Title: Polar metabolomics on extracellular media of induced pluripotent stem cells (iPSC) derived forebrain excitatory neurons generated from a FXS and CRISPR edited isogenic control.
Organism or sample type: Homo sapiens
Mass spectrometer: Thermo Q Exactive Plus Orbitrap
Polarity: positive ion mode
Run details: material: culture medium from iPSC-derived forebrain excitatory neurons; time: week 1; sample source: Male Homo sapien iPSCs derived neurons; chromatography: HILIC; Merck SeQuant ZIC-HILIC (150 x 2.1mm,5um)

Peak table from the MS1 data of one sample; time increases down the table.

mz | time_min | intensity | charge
110.072 | 6.39 | 3.2e5 | -
130.123 | 6.39 | 3.0e5 | -
182.085 | 6.39 | 2.0e5 | -
99.056 | 6.39 | 2.0e5 | -
187.108 | 6.39 | 1.4e5 | -
122.081 | 6.39 | 8.2e4 | -
89.108 | 6.39 | 7.8e4 | -
120.102 | 6.39 | 7.7e4 | -
221.074 | 6.39 | 7.4e4 | -
276.082 | 6.39 | 5.8e4 | -
169.076 | 6.42 | 5.2e5 | 1
115.123 | 6.42 | 4.3e5 | -
113.071 | 6.42 | 3.9e5 | -
83.061 | 6.42 | 3.6e5 | -
225.131 | 6.42 | 2.9e5 | -
109.076 | 6.42 | 2.9e5 | -
145.097 | 6.42 | 2.6e5 | -
140.082 | 6.42 | 2.6e5 | -
588.190 | 6.42 | 1.9e5 | 1
158.096 | 6.42 | 1.9e5 | -
122.071 | 6.42 | 1.8e5 | -
76.076 | 6.42 | 1.6e5 | -
158.154 | 6.42 | 1.5e5 | -
195.121 | 6.42 | 1.4e5 | -
212.085 | 6.42 | 1.3e5 | -
236.149 | 6.42 | 1.2e5 | -
142.123 | 6.42 | 1.2e5 | -
114.066 | 6.42 | 1.1e5 | -
212.105 | 6.42 | 1.1e5 | -
282.119 | 6.42 | 1.1e5 | -
125.038 | 6.42 | 1.0e5 | -
185.071 | 6.42 | 9.7e4 | -
148.087 | 6.42 | 8.8e4 | -
261.121 | 6.42 | 7.6e4 | -
110.060 | 6.42 | 7.5e4 | -
170.129 | 6.42 | 6.9e4 | -
167.082 | 6.42 | 6.8e4 | -
105.103 | 6.42 | 6.0e4 | -
195.113 | 6.42 | 5.4e4 | -
197.129 | 6.42 | 4.0e4 | -
145.134 | 6.44 | 3.4e5 | -
102.128 | 6.44 | 1.6e5 | -
220.040 | 6.44 | 1.0e5 | -
400.244 | 6.44 | 8.3e4 | -
165.139 | 6.44 | 7.5e4 | -
72.045 | 6.44 | 6.5e4 | -
209.128 | 6.44 | 6.3e4 | -
126.055 | 6.44 | 5.9e4 | -
220.055 | 6.44 | 4.9e4 | -
302.114 | 6.44 | 4.3e4 | -
168.138 | 6.46 | 2.7e5 | -
135.092 | 6.46 | 1.3e5 | -
212.087 | 6.46 | 1.0e5 | -
190.012 | 6.46 | 9.6e4 | -
198.124 | 6.46 | 7.1e4 | -
161.071 | 6.46 | 7.1e4 | -
217.118 | 6.46 | 7.1e4 | -
446.168 | 6.46 | 5.8e4 | -
295.100 | 6.46 | 5.7e4 | -
155.093 | 6.46 | 5.2e4 | -
351.143 | 6.46 | 4.8e4 | -
127.050 | 6.49 | 2.5e5 | -
188.128 | 6.49 | 2.2e5 | -
336.120 | 6.49 | 1.8e5 | -
189.123 | 6.49 | 1.5e5 | -
212.106 | 6.49 | 1.4e5 | -
228.086 | 6.49 | 1.4e5 | -
190.144 | 6.49 | 1.3e5 | -
301.110 | 6.49 | 1.1e5 | -
152.082 | 6.49 | 8.9e4 | -
356.185 | 6.49 | 6.7e4 | -
279.093 | 6.49 | 5.3e4 | -
198.080 | 6.51 | 1.7e5 | -
204.066 | 6.51 | 1.0e5 | -
202.043 | 6.51 | 8.8e4 | -
144.113 | 6.51 | 6.2e4 | -
156.077 | 6.54 | 3.9e5 | -
356.218 | 6.54 | 2.7e5 | -
118.100 | 6.54 | 2.4e5 | -
245.161 | 6.54 | 2.2e5 | -
206.025 | 6.54 | 2.2e5 | -
174.128 | 6.54 | 1.4e5 | -
500.296 | 6.54 | 1.4e5 | -
396.195 | 6.54 | 1.3e5 | -
427.098 | 6.54 | 1.2e5 | -
285.147 | 6.54 | 9.9e4 | -
123.092 | 6.54 | 9.5e4 | -
271.129 | 6.54 | 8.6e4 | -
203.223 | 6.54 | 7.5e4 | -
118.096 | 6.56 | 2.9e5 | -
320.143 | 6.56 | 1.5e5 | -
121.076 | 6.56 | 1.5e5 | -
406.114 | 6.56 | 8.0e4 | -
257.057 | 6.56 | 5.9e4 | -
298.161 | 6.58 | 4.7e5 | 1
222.108 | 6.58 | 3.7e5 | -
222.116 | 6.58 | 3.0e5 | -
257.147 | 6.58 | 2.4e5 | -
313.066 | 6.58 | 2.2e5 | -
405.116 | 6.58 | 2.0e5 | -
418.177 | 6.58 | 1.0e5 | -
139.988 | 6.58 | 8.0e4 | -
288.192 | 6.58 | 7.9e4 | -
238.086 | 6.61 | 3.6e5 | -
96.081 | 6.61 | 3.6e5 | -
374.213 | 6.61 | 3.2e5 | -
100.076 | 6.61 | 2.7e5 | -
293.080 | 6.61 | 2.1e5 | -
300.105 | 6.61 | 1.4e5 | -
335.106 | 6.61 | 1.0e5 | -
155.154 | 6.61 | 9.6e4 | -
170.081 | 6.61 | 9.4e4 | -
260.113 | 6.61 | 9.2e4 | -
254.100 | 6.61 | 8.0e4 | -
104.038 | 6.61 | 7.0e4 | -
76.095 | 6.63 | 5.2e5 | -
278.123 | 6.63 | 4.4e5 | -
92.037 | 6.63 | 3.8e5 | -
196.058 | 6.63 | 3.2e5 | -
470.143 | 6.63 | 1.5e5 | -
256.059 | 6.63 | 1.5e5 | -
215.094 | 6.63 | 7.5e4 | -
272.020 | 6.63 | 7.0e4 | -
118.093 | 6.65 | 3.3e5 | -
118.045 | 6.65 | 3.2e5 | -
118.127 | 6.65 | 2.7e5 | -
118.100 | 6.65 | 2.7e5 | -
72.062 | 6.65 | 2.2e5 | -
118.069 | 6.65 | 1.9e5 | -
72.088 | 6.65 | 1.9e5 | -
222.097 | 6.65 | 1.8e5 | -
72.086 | 6.65 | 1.6e5 | -
364.100 | 6.68 | 2.4e5 | -
146.081 | 6.68 | 2.1e5 | -
217.154 | 6.68 | 1.4e5 | -
118.072 | 6.70 | 2.3e5 | -
188.092 | 6.70 | 2.1e5 | -
312.123 | 6.70 | 1.6e5 | -
289.069 | 6.70 | 1.2e5 | -
277.191 | 6.70 | 1.0e5 | -
101.108 | 6.73 | 1.9e5 | -
251.054 | 6.73 | 1.5e5 | -
354.169 | 6.75 | 5.3e5 | -
182.092 | 6.75 | 3.6e5 | -
297.079 | 6.77 | 3.1e5 | -
426.172 | 6.77 | 2.2e5 | -
386.082 | 6.77 | 1.6e5 | -
309.035 | 6.80 | 4.1e5 | -
84.081 | 6.80 | 2.1e5 | -
352.097 | 6.80 | 1.2e5 | -
283.069 | 6.82 | 2.3e5 | -
240.588 | 6.82 | 2.1e5 | -
390.148 | 6.84 | 4.6e5 | -
193.095 | 6.84 | 2.6e5 | -
70.063 | 6.84 | 2.3e5 | -
220.093 | 6.84 | 2.1e5 | -
212.100 | 6.84 | 2.0e5 | -
115.465 | 6.84 | 2.0e5 | -
71.063 | 6.87 | 5.2e5 | -
155.557 | 6.87 | 4.1e5 | -
294.129 | 6.87 | 3.7e5 | -
483.230 | 6.87 | 2.6e5 | -
226.045 | 6.89 | 5.2e5 | -
74.079 | 6.89 | 2.5e5 | -
434.177 | 6.89 | 2.4e5 | -
269.080 | 6.92 | 4.1e5 | -
287.053 | 6.92 | 3.7e5 | -
116.681 | 6.92 | 2.3e5 | -
499.207 | 6.92 | 2.2e5 | -
105.045 | 6.92 | 1.1e5 | -
372.319 | 6.94 | 2.1e5 | -
327.158 | 6.96 | 3.6e5 | -
142.086 | 6.96 | 3.3e5 | -
450.154 | 6.96 | 3.0e5 | -
371.123 | 6.96 | 2.4e5 | -
71.072 | 6.96 | 1.5e5 | -
70.072 | 6.96 | 1.5e5 | -
117.079 | 6.99 | 2.5e5 | -
355.146 | 6.99 | 2.3e5 | -
95.050 | 7.01 | 4.1e5 | -
473.165 | 7.01 | 3.3e5 | -
277.062 | 7.01 | 1.5e5 | -
188.101 | 7.03 | 2.6e5 | -
257.147 | 7.03 | 1.9e5 | -
241.093 | 7.03 | 1.3e5 | -
115.466 | 7.03 | 1.1e5 | -
451.183 | 7.06 | 3.7e5 | -
130.050 | 7.06 | 3.6e5 | -
190.051 | 7.06 | 3.1e5 | -
137.079 | 7.06 | 3.1e5 | -
216.066 | 7.06 | 2.6e5 | -
203.223 | 7.06 | 1.5e5 | -
329.064 | 7.06 | 1.1e5 | -
457.201 | 7.06 | 8.3e4 | -
147.076 | 7.08 | 4.2e5 | -
84.045 | 7.08 | 1.7e5 | -
328.161 | 7.11 | 7.1e4 | -
205.097 | 7.13 | 1.1e5 | -
107.061 | 7.15 | 4.2e5 | -
118.123 | 7.15 | 2.0e5 | -
207.107 | 7.15 | 1.5e5 | -
190.123 | 7.15 | 1.3e5 | -
155.118 | 7.15 | 1.2e5 | -
141.102 | 7.15 | 9.4e4 | -
184.060 | 7.15 | 8.9e4 | -
153.139 | 7.15 | 7.3e4 | -
148.087 | 7.15 | 7.3e4 | -
184.094 | 7.15 | 7.1e4 | -
188.128 | 7.15 | 4.9e4 | -
129.102 | 7.18 | 2.5e5 | -
222.112 | 7.18 | 1.2e5 | -
120.091 | 7.18 | 9.2e4 | -
150.058 | 7.18 | 7.6e4 | -
137.107 | 7.18 | 6.1e4 | -
103.087 | 7.18 | 5.5e4 | -
94.066 | 7.18 | 4.9e4 | -
118.082 | 7.20 | 1.3e5 | -
333.169 | 7.20 | 1.1e5 | -
201.123 | 7.20 | 1.0e5 | -
200.027 | 7.20 | 8.7e4 | -
115.964 | 7.20 | 5.9e4 | -
162.155 | 7.20 | 3.8e4 | -
112.112 | 7.20 | 3.7e4 | -
218.102 | 7.23 | 5.3e5 | 1
102.092 | 7.23 | 3.0e5 | -
344.134 | 7.23 | 2.0e5 | -
366.116 | 7.23 | 8.5e4 | -
316.046 | 7.23 | 8.1e4 | -
208.133 | 7.23 | 7.6e4 | -
169.076 | 7.23 | 6.9e4 | -
72.045 | 7.23 | 6.3e4 | -
143.118 | 7.23 | 6.1e4 | -
179.118 | 7.23 | 4.3e4 | -
162.103 | 7.25 | 3.1e5 | -
224.113 | 7.25 | 1.6e5 | -
141.051 | 7.25 | 1.4e5 | -
162.178 | 7.25 | 1.2e5 | -
315.048 | 7.25 | 9.7e4 | -
148.043 | 7.25 | 8.1e4 | -
114.111 | 7.25 | 7.5e4 | -
126.103 | 7.25 | 6.5e4 | -
154.134 | 7.25 | 5.8e4 | -
353.207 | 7.25 | 5.7e4 | -
257.113 | 7.25 | 5.3e4 | -
122.060 | 7.25 | 4.7e4 | -
163.110 | 7.27 | 4.0e5 | -
155.154 | 7.27 | 2.8e5 | -
186.112 | 7.27 | 2.8e5 | -
156.991 | 7.27 | 2.6e5 | -
146.980 | 7.27 | 2.1e5 | -
153.102 | 7.27 | 1.3e5 | -
116.059 | 7.27 | 1.3e5 | -
157.988 | 7.27 | 1.2e5 | -
139.988 | 7.27 | 1.1e5 | -
212.084 | 7.27 | 1.1e5 | -
122.007 | 7.27 | 9.1e4 | -
158.986 | 7.27 | 9.1e4 | -
186.124 | 7.27 | 8.7e4 | -
129.139 | 7.27 | 8.1e4 | -
185.128 | 7.27 | 7.2e4 | -
183.160 | 7.27 | 7.0e4 | -
192.138 | 7.27 | 5.8e4 | -
171.145 | 7.27 | 4.8e4 | -
139.018 | 7.30 | 5.1e5 | -
73.077 | 7.30 | 3.9e5 | -
97.992 | 7.30 | 3.2e5 | -
158.096 | 7.30 | 2.2e5 | -
173.092 | 7.30 | 1.3e5 | -
137.082 | 7.30 | 1.1e5 | -
200.068 | 7.30 | 1.0e5 | -
279.191 | 7.30 | 8.5e4 | -
137.984 | 7.30 | 7.9e4 | -
135.092 | 7.30 | 7.8e4 | -
174.112 | 7.30 | 6.3e4 | -
150.091 | 7.30 | 4.5e4 | -
128.954 | 7.32 | 4.2e5 | -
172.097 | 7.32 | 3.6e5 | 1
113.071 | 7.32 | 3.0e5 | -
105.070 | 7.32 | 2.8e5 | -
122.096 | 7.32 | 1.8e5 | -
103.039 | 7.32 | 1.7e5 | -
85.077 | 7.32 | 1.2e5 | -
284.197 | 7.32 | 8.0e4 | -
89.108 | 7.32 | 7.1e4 | -
144.927 | 7.32 | 7.0e4 | -
416.373 | 7.32 | 6.6e4 | -
175.108 | 7.32 | 6.3e4 | -
136.950 | 7.32 | 5.8e4 | -
168.149 | 7.32 | 5.6e4 | -
110.097 | 7.32 | 4.3e4 | -
85.029 | 7.32 | 4.2e4 | -
339.264 | 7.32 | 4.0e4 | -
213.123 | 7.35 | 1.7e5 | -
179.154 | 7.35 | 1.7e5 | -
188.035 | 7.35 | 1.4e5 | -
162.045 | 7.35 | 1.2e5 | -
160.133 | 7.35 | 1.2e5 | -
405.199 | 7.35 | 1.2e5 | -
162.099 | 7.35 | 1.1e5 | -
243.109 | 7.35 | 7.8e4 | -
277.089 | 7.35 | 5.5e4 | -
128.090 | 7.35 | 4.2e4 | -
163.098 | 7.37 | 8.5e4 | -
82.014 | 7.37 | 7.1e4 | -
188.128 | 7.37 | 6.6e4 | -
181.097 | 7.37 | 5.0e4 | -
116.107 | 7.39 | 2.7e5 | -
125.038 | 7.39 | 1.4e5 | -
146.118 | 7.39 | 1.3e5 | -
130.065 | 7.39 | 3.4e4 | -
149.027 | 7.42 | 1.3e5 | -
147.022 | 7.42 | 9.0e4 | -
133.097 | 7.42 | 6.5e4 | -
210.017 | 7.42 | 6.4e4 | -
205.086 | 7.42 | 3.4e4 | -
108.081 | 7.42 | 3.3e4 | -
199.083 | 7.44 | 3.0e5 | -
80.948 | 7.44 | 2.1e5 | -
124.042 | 7.44 | 9.0e4 | -
151.097 | 7.44 | 8.6e4 | -
184.181 | 7.44 | 3.6e4 | -
172.060 | 7.47 | 8.4e4 | -
182.056 | 7.47 | 7.2e4 | -
428.275 | 7.47 | 6.7e4 | -
123.055 | 7.49 | 4.3e5 | -
98.072 | 7.49 | 4.3e5 | -
87.092 | 7.49 | 1.2e5 | -
203.102 | 7.49 | 9.5e4 | -
112.051 | 7.49 | 8.1e4 | -
124.076 | 7.49 | 5.9e4 | -
164.082 | 7.49 | 5.0e4 | -
283.165 | 7.49 | 4.8e4 | -
214.942 | 7.49 | 4.5e4 | -
161.071 | 7.49 | 4.2e4 | -
254.175 | 7.49 | 4.0e4 | -
216.939 | 7.49 | 3.8e4 | -
172.169 | 7.51 | 4.9e4 | -
118.099 | 7.51 | 3.6e4 | -
215.158 | 7.51 | 3.4e4 | -
144.138 | 7.51 | 3.3e4 | -
233.872 | 7.51 | 3.2e4 | -
181.061 | 7.54 | 3.9e5 | -
319.093 | 7.54 | 1.9e5 | -
316.100 | 7.54 | 1.3e5 | -
118.091 | 7.54 | 1.1e5 | -
182.033 | 7.54 | 9.6e4 | -
341.075 | 7.54 | 8.3e4 | -
338.082 | 7.54 | 6.2e4 | -
199.087 | 7.54 | 5.4e4 | -
115.958 | 7.54 | 5.3e4 | -
115.050 | 7.54 | 5.1e4 | -
150.055 | 7.54 | 4.7e4 | -
163.075 | 7.54 | 3.9e4 | -
187.144 | 7.54 | 3.7e4 | -
131.060 | 7.54 | 3.4e4 | -
225.123 | 7.54 | 3.3e4 | -
238.180 | 7.54 | 3.3e4 | -
166.123 | 7.54 | 3.2e4 | -
110.072 | 7.56 | 4.0e5 | -
122.071 | 7.56 | 1.8e5 | -
169.074 | 7.56 | 1.6e5 | -
230.102 | 7.56 | 9.9e4 | -
175.144 | 7.56 | 7.6e4 | -
191.058 | 7.56 | 5.9e4 | -
173.916 | 7.56 | 4.7e4 | -
153.066 | 7.56 | 4.1e4 | -
155.092 | 7.56 | 3.6e4 | -
156.138 | 7.56 | 3.4e4 | -
198.149 | 7.56 | 3.0e4 | -
180.113 | 7.56 | 2.9e4 | -
119.093 | 7.56 | 2.8e4 | -
189.123 | 7.59 | 5.0e5 | -
124.087 | 7.59 | 3.5e5 | -
87.100 | 7.59 | 1.5e5 | -
258.097 | 7.59 | 1.1e5 | -
118.082 | 7.59 | 1.1e5 | -
158.118 | 7.59 | 9.5e4 | -
383.217 | 7.59 | 9.3e4 | -
146.060 | 7.59 | 8.6e4 | -
222.098 | 7.59 | 4.3e4 | -
115.059 | 7.59 | 3.9e4 | -
288.101 | 7.59 | 3.9e4 | -
133.101 | 7.59 | 3.8e4 | -
178.035 | 7.59 | 3.6e4 | -
75.056 | 7.59 | 3.5e4 | -
142.098 | 7.59 | 3.0e4 | -
380.166 | 7.61 | 3.8e5 | 1
158.981 | 7.61 | 1.2e5 | -
200.007 | 7.61 | 9.5e4 | -
497.059 | 7.61 | 8.3e4 | -
240.086 | 7.61 | 7.4e4 | -
260.124 | 7.61 | 6.3e4 | -
194.010 | 7.61 | 5.7e4 | -
308.134 | 7.61 | 4.9e4 | -
204.102 | 7.61 | 4.0e4 | -
212.066 | 7.61 | 3.2e4 | -
118.099 | 7.61 | 3.2e4 | -
156.984 | 7.64 | 3.1e5 | -
248.113 | 7.64 | 3.0e5 | -
198.011 | 7.64 | 2.2e5 | -
